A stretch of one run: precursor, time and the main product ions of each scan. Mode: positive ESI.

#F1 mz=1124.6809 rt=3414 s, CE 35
994.562 Th / 57; 995.520 Th / 96; 1037.522 Th / 44; 1038.565 Th / 61; 1065.545 Th / 729; 1066.520 Th / 1000; 1067.575 Th / 62; 1105.554 Th / 163; 1106.596 Th / 253

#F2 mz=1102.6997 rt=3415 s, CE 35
339.122 Th / 82; 357.411 Th / 43; 485.346 Th / 161; 486.322 Th / 153; 504.208 Th / 56; 505.241 Th / 58; 598.135 Th / 61; 607.105 Th / 118; 608.230 Th / 136; 647.265 Th / 217; 648.217 Th / 256; 665.248 Th / 806; 666.274 Th / 1000; 892.528 Th / 78; 893.203 Th / 87; 1044.406 Th / 371; 1084.016 Th / 67; 1084.622 Th / 302

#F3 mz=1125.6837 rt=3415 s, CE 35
995.406 Th / 53; 996.569 Th / 83; 1039.592 Th / 64; 1065.980 Th / 98; 1066.780 Th / 599; 1067.593 Th / 1000; 1068.632 Th / 96; 1097.644 Th / 50; 1106.576 Th / 106; 1107.545 Th / 341

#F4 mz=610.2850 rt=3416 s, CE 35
195.173 Th / 157; 236.193 Th / 74; 365.235 Th / 139; 366.227 Th / 42; 368.147 Th / 92; 397.216 Th / 846; 398.270 Th / 233; 436.085 Th / 139; 448.163 Th / 1000; 449.218 Th / 242; 577.186 Th / 192; 578.242 Th / 73

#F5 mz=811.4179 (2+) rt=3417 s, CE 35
666.211 Th / 417; 671.495 Th / 62; 680.149 Th / 620; 680.953 Th / 185; 722.823 Th / 227; 728.054 Th / 78; 736.235 Th / 138; 737.107 Th / 1000; 788.251 Th / 123; 788.928 Th / 118; 793.616 Th / 167; 1066.421 Th / 67; 1164.306 Th / 71; 1165.454 Th / 287; 1166.462 Th / 69; 1221.615 Th / 67; 1222.613 Th / 140; 1223.495 Th / 52

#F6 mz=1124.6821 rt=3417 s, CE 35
994.504 Th / 64; 995.515 Th / 81; 1038.542 Th / 54; 1065.543 Th / 628; 1066.555 Th / 1000; 1067.678 Th / 60; 1105.572 Th / 145; 1106.551 Th / 265

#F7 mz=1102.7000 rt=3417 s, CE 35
339.266 Th / 80; 485.408 Th / 170; 486.323 Th / 188; 487.171 Th / 86; 598.277 Th / 76; 607.257 Th / 81; 608.226 Th / 184; 633.239 Th / 67; 647.203 Th / 215; 648.309 Th / 333; 665.177 Th / 1000; 666.203 Th / 982; 892.867 Th / 163; 971.566 Th / 65; 1043.752 Th / 183; 1044.516 Th / 273; 1083.475 Th / 68; 1084.556 Th / 412

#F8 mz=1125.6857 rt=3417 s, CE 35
996.573 Th / 63; 1039.521 Th / 64; 1066.719 Th / 320; 1067.569 Th / 1000; 1068.659 Th / 80; 1106.802 Th / 71; 1107.566 Th / 269

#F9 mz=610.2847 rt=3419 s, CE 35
195.103 Th / 162; 236.142 Th / 74; 365.219 Th / 127; 366.208 Th / 48; 368.178 Th / 104; 397.213 Th / 802; 398.283 Th / 178; 436.121 Th / 118; 448.148 Th / 1000; 449.146 Th / 212; 577.177 Th / 203; 578.289 Th / 60

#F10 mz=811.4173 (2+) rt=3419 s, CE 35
666.064 Th / 331; 666.907 Th / 83; 680.068 Th / 1000; 680.969 Th / 206; 722.628 Th / 239; 723.478 Th / 70; 727.928 Th / 107; 736.255 Th / 586; 736.953 Th / 998; 788.089 Th / 169; 793.538 Th / 134; 994.332 Th / 78; 1065.382 Th / 124; 1066.446 Th / 132; 1164.444 Th / 259; 1165.444 Th / 236; 1221.478 Th / 125; 1222.472 Th / 150

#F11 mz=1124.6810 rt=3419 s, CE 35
864.561 Th / 41; 995.552 Th / 96; 1038.561 Th / 78; 1066.006 Th / 543; 1066.611 Th / 1000; 1067.538 Th / 142; 1096.565 Th / 44; 1105.972 Th / 78; 1106.631 Th / 312; 1107.602 Th / 46

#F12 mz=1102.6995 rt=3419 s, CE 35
339.226 Th / 78; 485.269 Th / 172; 486.203 Th / 288; 487.248 Th / 58; 537.339 Th / 50; 607.275 Th / 80; 608.358 Th / 119; 633.253 Th / 51; 647.144 Th / 205; 648.329 Th / 204; 665.251 Th / 674; 666.314 Th / 1000; 892.338 Th / 94; 893.287 Th / 86; 1043.774 Th / 50; 1044.470 Th / 248; 1083.893 Th / 69; 1084.581 Th / 346

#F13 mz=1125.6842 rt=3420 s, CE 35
995.508 Th / 48; 996.497 Th / 94; 1039.492 Th / 40; 1065.833 Th / 55; 1066.688 Th / 339; 1067.569 Th / 1000; 1068.494 Th / 75; 1097.537 Th / 42; 1106.577 Th / 67; 1107.541 Th / 317

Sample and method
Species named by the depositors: Spinacia oleracea
Instrument: LTQ-FT (Thermo Fisher Scientific)
Sample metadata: organism: Spinacia oleracea; treatment: no film; tissue: leaf; cultivar: Nihon
